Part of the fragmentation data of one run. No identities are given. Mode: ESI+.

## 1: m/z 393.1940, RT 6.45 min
95.0899 : 648
100.1117 : 362
112.1154 : 419
114.0924 : 1000
122.1061 : 467
149.0237 : 343
153.0628 : 324
157.1005 : 429
161.0953 : 352
163.1414 : 333
173.1200 : 314
193.0513 : 305
197.1618 : 324
227.1869 : 371
229.0919 : 562
231.0674 : 381
233.1252 : 600
235.0869 : 343
239.0521 : 343
246.1772 : 314
249.1417 : 400
257.0594 : 457
265.1094 : 610
276.1966 : 390
300.2298 : 552
306.1800 : 324
309.2609 : 409
316.0882 : 333
320.1294 : 571
334.1711 : 343
335.1766 : 394
335.1915 : 894
352.0988 : 381
357.2742 : 610
375.2001 : 429
375.2287 : 629

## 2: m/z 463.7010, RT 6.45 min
100.1157 : 459
103.0416 : 257
114.0872 : 351
114.0956 : 899
115.0972 : 242
149.0230 : 215
156.1085 : 215
173.1342 : 452
175.1553 : 284
196.1658 : 426
196.1767 : 483
210.1527 : 268
212.1839 : 305
213.1981 : 221
221.1325 : 215
257.1069 : 273
275.1742 : 263
277.2334 : 263
283.2325 : 236
290.1969 : 215
324.1588 : 231
326.2801 : 342
335.2233 : 1000
352.2910 : 221
361.2953 : 641
379.3043 : 257
384.2427 : 252
394.2763 : 247
405.2256 : 273
407.2230 : 278
409.3230 : 294
418.1431 : 289
435.3441 : 257
445.2237 : 268
447.2321 : 339
447.2579 : 352

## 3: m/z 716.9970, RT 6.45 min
112.0513 : 10
124.1213 : 20
125.0542 : 10
133.0909 : 24
143.0722 : 13
160.0783 : 21
227.1810 : 14
279.1761 : 12
327.1862 : 11
360.0445 : 11
363.1847 : 19
369.1465 : 23
370.2827 : 11
383.7767 : 19
391.2216 : 14
413.8983 : 11
432.2778 : 21
442.8321 : 20
458.1553 : 11
495.7668 : 11
499.7686 : 16
500.1939 : 10
556.2303 : 15
567.9941 : 10
571.7950 : 20
586.1045 : 11
597.3521 : 11
636.4185 : 14
639.9606 : 11
642.2257 : 13
656.7773 : 13
675.9210 : 13
680.5606 : 15
681.0508 : 13
687.0063 : 45
717.0058 : 1000

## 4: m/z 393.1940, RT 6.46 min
113.1074 : 134
114.0886 : 167
147.0273 : 151
153.0727 : 126
166.1280 : 209
180.0873 : 126
188.1155 : 326
189.1066 : 134
205.0915 : 117
210.1592 : 206
219.1758 : 117
221.1045 : 126
223.1246 : 226
226.1028 : 172
228.0694 : 117
235.1264 : 201
241.1302 : 276
245.1425 : 176
249.1454 : 172
251.1171 : 147
251.1262 : 278
253.1016 : 234
269.1785 : 218
277.2433 : 184
285.8703 : 142
296.1339 : 151
303.1322 : 138
333.1622 : 339
334.1378 : 126
334.1863 : 172
335.1713 : 251
335.1852 : 327
348.2008 : 184
366.2249 : 126
379.3321 : 138
393.1996 : 1000

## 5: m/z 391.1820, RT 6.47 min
107.0885 : 353
114.0904 : 297
123.0473 : 212
155.1276 : 219
166.1188 : 205
171.1583 : 268
180.1382 : 318
198.1316 : 233
203.1136 : 311
219.1009 : 226
227.1845 : 226
233.1677 : 330
235.0937 : 205
237.1290 : 254
251.1305 : 233
276.1387 : 212
277.1359 : 240
279.1927 : 268
303.1876 : 268
307.6768 : 282
309.1490 : 756
315.1241 : 290
324.1818 : 233
329.2014 : 275
330.9853 : 367
332.2321 : 275
333.1733 : 268
333.1955 : 240
345.2100 : 240
354.3029 : 261
373.1979 : 523
373.2233 : 233
374.2408 : 240
378.3024 : 227
379.3418 : 226
391.1792 : 1000

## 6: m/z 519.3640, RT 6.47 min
114.0926 : 902
142.1066 : 385
145.0795 : 418
147.0877 : 671
195.0829 : 396
210.0632 : 605
247.1940 : 539
248.7277 : 1000
262.1562 : 396
265.1071 : 516
277.7329 : 418
287.1269 : 527
289.1412 : 692
302.1750 : 473
326.2545 : 462
340.2599 : 594
341.2049 : 484
344.2547 : 660
359.1501 : 396
367.7931 : 374
403.1996 : 506
416.0836 : 506
417.2269 : 539
417.7071 : 571
463.2524 : 374
463.2880 : 484
465.0760 : 626
471.1574 : 418
501.2603 : 396
501.3568 : 637
503.2540 : 440

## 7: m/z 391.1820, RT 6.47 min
81.0679 : 511
84.0487 : 554
107.0847 : 554
108.0484 : 630
109.0365 : 771
111.1273 : 543
114.0884 : 771
117.0743 : 804
150.1227 : 500
151.0202 : 478
159.1107 : 532
179.1098 : 456
197.1757 : 402
203.1437 : 402
205.0822 : 391
207.0880 : 500
230.2191 : 489
232.1673 : 402
236.0626 : 456
251.1218 : 435
257.1159 : 543
273.1343 : 521
274.0575 : 880
275.1701 : 402
282.2661 : 489
303.1872 : 978
318.1407 : 478
333.1648 : 1000
333.1783 : 692
345.2298 : 424
346.2234 : 532
351.1799 : 619
373.2030 : 728
373.2776 : 886
374.1882 : 413
380.3139 : 576

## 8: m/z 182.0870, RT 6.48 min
56.9457 : 63
73.0429 : 69
91.0543 : 57
97.9648 : 75
97.9775 : 161
100.0411 : 57
100.9312 : 57
100.9611 : 198
105.0731 : 75
109.0344 : 77
109.0675 : 106
112.9910 : 57
114.0967 : 86
115.0542 : 146
121.0928 : 72
127.0459 : 57
127.0562 : 163
128.0611 : 132
129.0629 : 57
129.0729 : 178
136.0843 : 63
139.9931 : 89
140.0503 : 86
141.0651 : 135
141.0762 : 229
142.0768 : 60
142.0865 : 158
152.0627 : 384
153.0685 : 1000
154.0612 : 57
154.0780 : 378
155.0854 : 255
166.0646 : 72
167.0811 : 221
167.0921 : 183
180.0802 : 80

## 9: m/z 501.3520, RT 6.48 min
69.0777 : 151
100.1202 : 197
114.0878 : 206
114.0970 : 1000
120.0442 : 189
129.0725 : 151
136.0610 : 235
160.0785 : 197
189.0553 : 143
209.1767 : 193
210.1622 : 180
228.1672 : 155
262.1258 : 319
276.7285 : 151
279.0482 : 147
304.1609 : 155
305.1030 : 222
311.2741 : 612
341.1770 : 151
352.7943 : 285
358.0804 : 151
370.6938 : 147
374.2481 : 151
376.2909 : 172
383.1261 : 235
386.2378 : 193
396.1780 : 289
403.0998 : 562
403.3081 : 159
409.3429 : 155
410.2253 : 189
437.2664 : 163
456.1156 : 193
472.8690 : 205
483.1802 : 281
493.7686 : 226

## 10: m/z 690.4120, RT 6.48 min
99.0402 : 136
99.0483 : 1000
117.0536 : 266
133.0836 : 221
161.0849 : 139
219.2230 : 370
219.2325 : 145
249.1283 : 216
276.1258 : 155
297.2697 : 298
299.1536 : 290
345.6593 : 139
365.1509 : 143
393.1326 : 135
417.1062 : 135
425.2365 : 135
449.2706 : 192
453.3109 : 135
464.1700 : 167
524.3354 : 167
534.1636 : 163
537.2523 : 139
538.2250 : 278
549.3624 : 139
563.3113 : 131
575.3513 : 147
576.1789 : 135
588.2548 : 286
642.3965 : 576
644.4841 : 135
646.4792 : 151
655.3819 : 139
673.3401 : 135
673.4069 : 689
674.3972 : 237
682.9874 : 131

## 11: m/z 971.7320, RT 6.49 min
89.0567 : 11
149.0328 : 18
182.0794 : 12
290.1595 : 13
365.1081 : 10
421.1769 : 10
503.4012 : 20
521.1812 : 13
558.9706 : 20
573.2183 : 12
629.0323 : 10
689.2474 : 17
691.9083 : 16
695.2856 : 11
705.3911 : 39
723.2434 : 12
748.1998 : 11
758.8768 : 11
762.2580 : 11
776.2117 : 13
778.7047 : 11
835.2239 : 11
838.4684 : 15
842.7584 : 14
842.8100 : 11
889.2938 : 11
892.8955 : 17
914.4726 : 15
922.9421 : 27
928.4420 : 11
940.4288 : 11
941.4656 : 12
961.0590 : 13
962.3828 : 34
963.2085 : 17
971.7245 : 1000

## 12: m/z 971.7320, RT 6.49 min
151.0446 : 18
262.1030 : 27
381.1203 : 27
443.1208 : 17
445.2121 : 18
461.1494 : 25
478.2018 : 19
535.2903 : 18
541.3223 : 20
546.6678 : 21
551.7742 : 21
561.2775 : 19
607.1802 : 18
607.2987 : 21
660.1760 : 20
688.2512 : 20
715.3105 : 18
728.0838 : 25
732.2474 : 57
783.8585 : 18
824.3727 : 19
833.3601 : 19
892.5079 : 21
903.2379 : 18
913.4800 : 18
923.1168 : 27
926.2552 : 28
926.7561 : 43
927.3886 : 23
948.3237 : 28
948.4598 : 21
954.4205 : 19
954.4763 : 30
955.4423 : 18
961.3268 : 21
971.7191 : 1000

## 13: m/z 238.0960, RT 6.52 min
81.0206 : 224
83.0871 : 199
95.0915 : 155
105.0736 : 137
108.0867 : 281
108.0910 : 90
109.1016 : 93
124.0824 : 90
130.0725 : 159
135.1142 : 131
140.0619 : 205
141.0664 : 129
141.0739 : 120
154.0699 : 159
161.0914 : 215
164.0475 : 105
164.0537 : 372
165.0687 : 96
170.0685 : 159
178.0710 : 177
178.0817 : 128
179.0739 : 134
180.0812 : 148
190.1263 : 199
194.0949 : 128
195.1041 : 339
204.0856 : 134
206.1028 : 715
207.0898 : 112
208.0813 : 124
220.1144 : 1000
221.1281 : 122
223.0981 : 316
223.1078 : 288
224.0905 : 140
224.1315 : 90

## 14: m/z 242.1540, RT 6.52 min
98.9790 : 330
109.0994 : 264
115.0603 : 253
119.0937 : 363
125.0409 : 242
141.0679 : 286
144.0970 : 463
145.1026 : 506
147.0112 : 264
158.0845 : 264
160.0230 : 650
161.0891 : 540
165.0445 : 308
168.0799 : 727
169.1089 : 330
171.0980 : 335
171.1042 : 400
183.1129 : 319
184.1042 : 263
184.1131 : 497
184.1205 : 286
185.1183 : 661
185.1274 : 584
198.1246 : 1000
199.0132 : 429
199.1219 : 264
199.1337 : 529
199.1415 : 484
200.0302 : 286
200.1363 : 330
208.1168 : 826
212.1290 : 264
215.0848 : 463
224.1449 : 881
226.1620 : 628
227.1618 : 407

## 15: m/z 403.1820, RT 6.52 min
69.0724 : 444
96.0792 : 617
109.0695 : 407
119.0928 : 494
123.0805 : 939
127.1043 : 407
136.0662 : 593
141.0534 : 457
143.1270 : 444
160.0770 : 494
189.0580 : 679
196.1773 : 753
197.0801 : 519
207.0629 : 506
210.1593 : 407
229.0577 : 494
233.1919 : 481
235.1038 : 593
243.1535 : 506
249.0675 : 494
250.1788 : 1000
261.0689 : 580
271.7399 : 407
276.1535 : 481
277.1462 : 556
313.2622 : 420
321.2095 : 494
322.1386 : 407
331.2061 : 630
345.1643 : 444
363.0508 : 469
363.1682 : 506
376.2719 : 790
381.1438 : 642
385.2018 : 864
394.2835 : 556

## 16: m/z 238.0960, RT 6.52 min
100.0181 : 192
109.1030 : 240
112.0230 : 272
121.1054 : 304
123.0314 : 235
123.0800 : 197
131.0795 : 256
133.1041 : 208
140.0524 : 208
147.0352 : 341
155.0861 : 219
160.1130 : 192
164.0644 : 261
166.0679 : 560
167.0933 : 219
172.0914 : 213
178.0680 : 281
178.0763 : 1000
179.0884 : 235
182.0776 : 181
194.1017 : 694
194.1122 : 192
205.0839 : 203
206.0958 : 614
206.1132 : 395
208.0807 : 272
208.1190 : 408
220.1143 : 781
220.1237 : 167
221.1572 : 171
222.2145 : 443
223.1029 : 603
223.1291 : 230
223.1420 : 307
223.1508 : 205
224.1211 : 224

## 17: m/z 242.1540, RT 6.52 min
78.9633 : 88
79.0595 : 128
91.0595 : 260
97.0000 : 91
115.0604 : 206
117.0639 : 71
120.1000 : 381
128.0643 : 121
131.0890 : 81
144.0258 : 94
145.0640 : 81
154.0746 : 137
155.0761 : 105
159.0760 : 121
168.0910 : 182
171.1055 : 1000
171.1180 : 157
172.1024 : 152
172.1183 : 116
173.1031 : 74
183.1224 : 91
184.1071 : 125
184.1149 : 88
185.1070 : 107
185.1285 : 705
187.1131 : 115
194.0986 : 159
194.1203 : 91
197.0677 : 101
198.1444 : 111
199.1082 : 118
199.1361 : 469
201.0690 : 74
212.1510 : 138
214.1557 : 101
227.0787 : 125

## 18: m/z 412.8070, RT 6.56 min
93.0727 : 48
95.0877 : 45
96.0835 : 47
100.1136 : 49
102.1002 : 53
105.0708 : 55
112.1157 : 55
113.1071 : 52
114.0849 : 76
114.0923 : 142
126.1235 : 43
130.0777 : 55
141.0778 : 74
149.0249 : 1000
166.1197 : 91
196.1662 : 46
207.0636 : 253
207.0757 : 103
211.1155 : 46
226.2185 : 132
227.2202 : 129
228.1615 : 77
228.1713 : 55
251.1259 : 172
266.2203 : 122
297.0395 : 88
341.0729 : 53
345.2971 : 53
346.8704 : 52
349.2009 : 165
355.0889 : 81
372.2850 : 48
373.1361 : 51
373.1495 : 124
373.1656 : 52
397.3210 : 70

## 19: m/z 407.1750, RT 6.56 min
100.1221 : 344
107.0860 : 361
112.1140 : 336
114.1000 : 459
121.0644 : 616
125.0934 : 418
127.1139 : 418
139.0821 : 410
155.1321 : 353
160.0730 : 361
194.0837 : 434
197.0890 : 517
198.1254 : 484
198.1418 : 475
207.0984 : 475
237.0907 : 525
277.1692 : 336
282.2411 : 336
290.2096 : 344
290.2226 : 393
291.1281 : 517
317.2136 : 353
319.1977 : 496
319.2272 : 689
325.1756 : 525
332.1881 : 426
344.2821 : 418
349.1708 : 427
349.1936 : 500
351.2006 : 451
363.2162 : 609
367.1316 : 1000
377.2748 : 467
389.2009 : 328
389.2316 : 779
390.2490 : 402

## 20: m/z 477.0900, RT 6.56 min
86.0985 : 440
113.0684 : 787
120.0847 : 507
121.0686 : 1000
137.1009 : 560
138.0966 : 507
199.1564 : 608
219.0976 : 480
233.1221 : 573
239.1854 : 426
240.0995 : 933
241.1678 : 440
276.1947 : 573
276.7491 : 426
283.1235 : 707
292.2175 : 560
304.1032 : 547
314.1623 : 467
314.2969 : 533
319.7657 : 520
337.1004 : 600
341.0273 : 640
341.7755 : 573
387.2941 : 907
395.0316 : 840
402.2424 : 507
404.1723 : 720
413.1025 : 613
417.1942 : 426
417.2258 : 547
418.2347 : 640
419.2439 : 747
432.1821 : 480
447.2097 : 467
459.2258 : 507
459.2936 : 547

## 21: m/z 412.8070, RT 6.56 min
100.1125 : 214
114.0881 : 551
114.0946 : 176
119.0580 : 115
121.0299 : 231
126.1254 : 136
127.1387 : 163
128.1056 : 107
149.0228 : 1000
149.0303 : 935
170.0683 : 121
171.1553 : 105
175.1497 : 139
189.0547 : 350
207.0717 : 391
208.0801 : 163
212.1829 : 348
226.2162 : 382
251.1255 : 611
252.1289 : 121
270.1357 : 169
283.0864 : 121
284.1111 : 129
297.0366 : 312
297.0468 : 379
299.2208 : 137
313.1759 : 107
322.0571 : 150
331.1831 : 134
335.1772 : 118
349.2080 : 132
353.2366 : 153
355.0797 : 255
373.1375 : 241
373.1609 : 276
395.2751 : 131

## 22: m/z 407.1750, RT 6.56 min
83.0509 : 309
93.0733 : 228
95.0871 : 235
114.0929 : 296
115.0665 : 228
121.0672 : 284
130.0469 : 352
163.0755 : 204
165.1021 : 241
166.1577 : 265
169.0450 : 543
169.0937 : 247
179.0606 : 315
195.1011 : 327
210.0645 : 290
221.1124 : 383
234.0787 : 414
260.2324 : 204
261.1044 : 253
263.1311 : 630
281.0988 : 197
290.1886 : 228
290.2230 : 548
293.1605 : 235
298.1445 : 204
303.1626 : 216
307.2031 : 383
319.2074 : 222
319.2268 : 500
325.1915 : 241
326.1945 : 426
326.2831 : 235
349.2036 : 593
350.2284 : 284
364.2471 : 278
389.2458 : 1000

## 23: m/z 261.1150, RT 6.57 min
86.0568 : 39
107.0505 : 56
107.0594 : 68
116.0351 : 28
135.0814 : 1000
140.1377 : 44
140.1447 : 91
141.0794 : 26
162.0880 : 40
163.0802 : 57
172.1288 : 21
174.1253 : 24
179.0671 : 20
180.1021 : 192
180.1158 : 28
205.0875 : 26
220.1117 : 28
232.1085 : 51
233.1249 : 42
247.1366 : 68

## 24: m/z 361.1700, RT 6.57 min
69.0392 : 121
114.0904 : 409
124.0892 : 205
125.0193 : 136
130.0656 : 182
135.1152 : 167
146.0778 : 159
155.0908 : 201
155.1318 : 170
166.1260 : 163
173.0634 : 186
181.0751 : 181
182.1564 : 125
209.1631 : 214
209.1718 : 155
215.0941 : 144
216.0745 : 144
220.1429 : 148
223.0865 : 274
223.0980 : 523
233.1106 : 178
248.0985 : 148
251.1342 : 201
259.1543 : 220
259.1717 : 1000
260.1700 : 314
265.2369 : 345
284.2161 : 227
299.2067 : 326
301.1154 : 155
302.1698 : 148
303.1640 : 322
304.8618 : 148
322.2543 : 136
355.2297 : 136
361.1663 : 599

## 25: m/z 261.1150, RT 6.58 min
69.0384 : 22
86.0612 : 111
97.0467 : 62
98.9905 : 22
105.0771 : 26
107.0445 : 29
107.0544 : 75
119.0868 : 58
123.0836 : 49
130.0573 : 23
135.0808 : 1000
137.0887 : 43
140.0320 : 23
140.1395 : 107
140.1465 : 95
144.0867 : 37
145.1045 : 29
147.0771 : 24
149.0973 : 25
161.1000 : 29
163.0753 : 26
171.0800 : 28
178.9176 : 48
180.1039 : 187
184.1238 : 23
197.0941 : 44
203.0473 : 39
206.0904 : 24
206.1042 : 23
214.0712 : 69
232.0977 : 24
232.1134 : 98
238.1323 : 26
243.1327 : 35
246.1226 : 91
247.1427 : 129

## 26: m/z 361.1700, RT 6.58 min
83.0537 : 121
114.0908 : 550
121.0982 : 275
123.1223 : 176
130.0714 : 147
133.1033 : 132
147.1243 : 220
155.1269 : 187
161.0923 : 176
165.0900 : 143
174.0670 : 143
177.1657 : 198
186.1096 : 150
196.1678 : 176
201.1053 : 114
201.1248 : 542
207.1663 : 234
209.1669 : 143
213.1452 : 126
219.1503 : 172
223.0980 : 755
244.2025 : 161
257.1158 : 194
259.1679 : 1000
260.1723 : 220
261.1198 : 128
262.1553 : 222
265.1606 : 168
275.1672 : 187
279.2021 : 114
301.1151 : 176
303.1587 : 473
304.1728 : 136
321.1308 : 172
343.1521 : 136
361.1696 : 392

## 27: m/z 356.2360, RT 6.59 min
100.1143 : 493
105.0691 : 91
109.0685 : 109
109.1035 : 110
114.0915 : 1000
115.0951 : 145
125.0985 : 107
126.1040 : 115
138.1195 : 85
138.1269 : 88
138.1343 : 104
146.1533 : 126
149.0875 : 100
159.1276 : 259
166.1223 : 143
174.0959 : 100
188.1069 : 79
189.0557 : 84
193.0939 : 91
196.1342 : 115
196.1736 : 111
205.1238 : 156
221.9393 : 133
233.1982 : 110
239.1686 : 89
258.1956 : 82
263.0935 : 154
266.1989 : 91
266.2135 : 180
269.0186 : 82
282.0571 : 105
282.2883 : 129
298.1629 : 91
298.1850 : 82
299.1357 : 166
315.1703 : 112

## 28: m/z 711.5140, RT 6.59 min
114.0859 : 124
257.0972 : 89
278.1036 : 132
300.1516 : 122
396.1370 : 92
396.3188 : 165
397.0994 : 89
397.3065 : 1000
398.3156 : 284
474.3210 : 108
477.2270 : 89
493.3866 : 332
510.3872 : 176
511.2616 : 81
511.3946 : 192
528.2029 : 78
544.4357 : 197
580.4410 : 349
581.2372 : 157
604.3916 : 89
606.6771 : 119
612.4260 : 97
630.9509 : 122
634.3299 : 95
641.3405 : 108
648.2505 : 97
668.4852 : 89
682.2310 : 76
689.0827 : 103
689.3710 : 95
693.5229 : 954
694.3885 : 89
694.5338 : 176

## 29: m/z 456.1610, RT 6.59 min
149.0217 : 65
189.0552 : 102
190.0598 : 29
207.0658 : 329
215.0924 : 25
247.1041 : 27
265.1079 : 1000
266.0370 : 21
266.1111 : 98
277.0698 : 72
421.1449 : 40

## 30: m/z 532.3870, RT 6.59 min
114.0939 : 408
141.0965 : 244
150.1391 : 263
160.0764 : 441
184.0771 : 460
184.0844 : 337
195.0991 : 441
197.1676 : 244
210.1480 : 289
214.9811 : 1000
220.1443 : 428
227.0363 : 408
228.1611 : 632
245.1973 : 289
265.1989 : 342
266.1234 : 316
266.2111 : 303
268.2167 : 548
268.7261 : 323
275.7030 : 289
303.2266 : 289
379.3009 : 507
386.7899 : 230
387.2205 : 283
391.2558 : 487
396.3571 : 230
397.3343 : 257
417.2350 : 355
455.3403 : 237
457.1231 : 244
459.8803 : 688
460.3772 : 388
507.3885 : 270
510.4160 : 355
515.3439 : 382
527.2449 : 375

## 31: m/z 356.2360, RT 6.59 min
79.0542 : 97
81.0684 : 86
83.0816 : 93
84.0885 : 147
91.0607 : 86
93.0683 : 114
97.0669 : 116
100.1097 : 147
105.0714 : 88
114.0916 : 1000
115.0935 : 145
125.0234 : 90
132.1114 : 131
133.0986 : 135
138.0916 : 100
138.1235 : 109
145.1066 : 97
149.1333 : 107
180.1268 : 138
184.1426 : 102
189.1676 : 228
194.1451 : 116
194.1588 : 90
196.1628 : 102
196.1720 : 261
199.1490 : 152
204.0791 : 121
209.1153 : 119
211.1331 : 97
230.2276 : 90
232.0992 : 104
237.1554 : 97
237.1910 : 104
253.0726 : 97
267.1858 : 114
273.0647 : 107

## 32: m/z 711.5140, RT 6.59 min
149.0595 : 188
253.0104 : 158
266.2095 : 216
305.0996 : 180
378.3099 : 171
393.2326 : 175
396.3168 : 180
396.3365 : 215
397.3062 : 1000
397.3342 : 302
398.3097 : 188
411.1123 : 145
431.2258 : 289
447.1049 : 215
455.1580 : 202
507.2650 : 175
510.3769 : 246
580.4427 : 263
598.8450 : 136
616.8055 : 188
624.3311 : 197
640.4173 : 149
652.7222 : 149
683.4061 : 188
691.5168 : 259
693.5159 : 959
693.5393 : 569
694.1666 : 180
694.4212 : 298
694.5266 : 193

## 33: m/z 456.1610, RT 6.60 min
149.0222 : 137
149.0332 : 32
160.0789 : 24
165.0951 : 31
189.0553 : 35
207.0663 : 472
208.0694 : 43
215.0955 : 32
248.1546 : 22
262.1158 : 21
265.1079 : 1000
266.1087 : 36
266.1179 : 43
277.0697 : 102
421.1435 : 29
421.1635 : 21

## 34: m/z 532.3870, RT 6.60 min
110.0618 : 872
114.0917 : 1000
150.0589 : 313
160.0758 : 417
170.1564 : 379
184.0790 : 667
207.0672 : 332
208.1860 : 332
210.1592 : 891
212.1851 : 360
213.1914 : 355
213.1999 : 368
228.1696 : 351
258.2213 : 398
268.2147 : 493
303.2550 : 483
333.0795 : 341
333.2036 : 384
340.1317 : 389
341.1593 : 322
342.2495 : 531
362.2928 : 408
371.2129 : 559
375.3061 : 342
378.3124 : 796
387.1865 : 794
410.3134 : 380
410.8206 : 322
417.8484 : 455
443.2546 : 445
450.8639 : 540
461.1630 : 578
495.4277 : 322
509.7389 : 483
515.2988 : 807
515.7850 : 569

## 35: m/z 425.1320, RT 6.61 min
100.1145 : 353
113.0734 : 220
114.0914 : 1000
121.0715 : 237
123.0882 : 595
145.1419 : 330
148.1216 : 306
160.0792 : 249
166.1267 : 572
187.1134 : 214
198.0920 : 260
209.2119 : 445
213.2025 : 324
225.1080 : 277
225.1245 : 376
227.1708 : 260
227.1880 : 191
230.2201 : 237
244.2085 : 254
246.2133 : 220
265.2263 : 254
266.2287 : 330
267.7315 : 260
279.2167 : 347
285.1286 : 249
297.1724 : 226
304.7665 : 237
314.2778 : 231
324.2706 : 197
328.2187 : 231
341.2420 : 329
363.2513 : 226
368.1917 : 312
381.2317 : 243
382.3552 : 301
407.3210 : 202

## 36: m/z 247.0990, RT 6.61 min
78.0448 : 166
106.0437 : 166
111.0829 : 166
115.0527 : 281
115.0616 : 404
116.0664 : 159
119.0484 : 166
124.0844 : 241
124.0913 : 545
130.0885 : 202
131.0724 : 318
133.1000 : 289
135.0589 : 267
135.1016 : 318
145.0984 : 296
148.0845 : 180
149.9743 : 173
162.1143 : 209
163.0632 : 159
165.0353 : 180
174.0904 : 173
175.1042 : 173
185.0930 : 180
188.1314 : 188
189.0645 : 195
190.1590 : 173
201.1750 : 166
216.0967 : 180
218.0938 : 173
219.0860 : 173
232.1013 : 1000
232.1232 : 218
233.0717 : 303
233.1283 : 571
233.1418 : 188
233.7635 : 534

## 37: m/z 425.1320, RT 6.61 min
69.0748 : 361
100.1057 : 302
114.0913 : 914
114.1002 : 464
138.1286 : 346
140.1198 : 295
149.0333 : 265
150.0329 : 258
161.0959 : 501
163.1545 : 251
164.1470 : 435
196.0873 : 258
196.1672 : 332
208.0600 : 295
210.1483 : 376
219.0996 : 1000
229.1465 : 641
240.1376 : 494
269.0872 : 258
271.1001 : 295
278.1499 : 361
281.0777 : 346
288.2473 : 575
291.1911 : 383
335.1651 : 560
337.1664 : 295
352.7799 : 302
361.2013 : 273
364.2015 : 273
365.1900 : 428
367.1093 : 405
367.1346 : 354
380.1472 : 312
398.1632 : 302
409.1843 : 302
409.3405 : 346

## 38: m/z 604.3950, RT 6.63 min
59.0513 : 382
133.0926 : 540
185.1010 : 395
207.0565 : 425
207.0635 : 959
240.0687 : 395
241.0935 : 513
246.1234 : 461
272.1240 : 812
296.1378 : 369
331.1320 : 592
349.6680 : 461
358.0129 : 684
373.1766 : 513
382.1933 : 684
407.1024 : 395
416.3636 : 434
432.2921 : 408
432.3297 : 382
436.1962 : 408
445.1987 : 737
457.2135 : 1000
461.2991 : 447
462.3115 : 553
470.1899 : 553
487.8601 : 382
491.2335 : 526
502.3730 : 553
503.3720 : 948
505.1650 : 566
532.8738 : 434
582.7841 : 408
588.3067 : 526
591.1573 : 895

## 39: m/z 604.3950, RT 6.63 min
116.1028 : 640
117.1024 : 416
133.0922 : 539
137.0715 : 416
161.0786 : 573
207.1356 : 326
224.1429 : 539
225.0294 : 337
256.0969 : 371
307.2028 : 461
386.1559 : 326
421.3422 : 371
433.2281 : 348
447.8096 : 461
458.1650 : 393
483.4066 : 472
484.7097 : 416
492.3660 : 449
499.0969 : 461
504.2670 : 337
505.1563 : 371
505.3948 : 382
526.3264 : 382
527.2438 : 326
546.2229 : 348
546.9173 : 1000
547.9026 : 427
569.2733 : 416
583.2877 : 382
587.1813 : 416

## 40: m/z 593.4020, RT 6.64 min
89.0638 : 163
151.0787 : 154
160.0758 : 209
179.0838 : 240
182.1010 : 159
184.1411 : 276
228.1575 : 154
228.1854 : 227
246.1376 : 159
273.2119 : 308
329.1157 : 236
358.7600 : 168
368.1886 : 403
389.8313 : 789
408.4222 : 304
433.1957 : 295
436.3150 : 191
436.7089 : 159
436.8232 : 245
449.2013 : 181
464.3627 : 313
470.0902 : 249
492.8405 : 195
493.3429 : 295
493.3683 : 190
520.3988 : 512
520.8861 : 367
520.9050 : 295
521.3995 : 1000
537.4190 : 181
576.3726 : 335
577.2935 : 172
578.9298 : 286
582.8866 : 168
584.4161 : 263
584.9198 : 186

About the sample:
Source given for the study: cover crops
Preparation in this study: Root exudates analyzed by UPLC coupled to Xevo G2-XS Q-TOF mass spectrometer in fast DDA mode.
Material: root exudate
Dataset: CoverCrop RootExudates LCMS/MS DDA
Tags: cover crops
MassIVE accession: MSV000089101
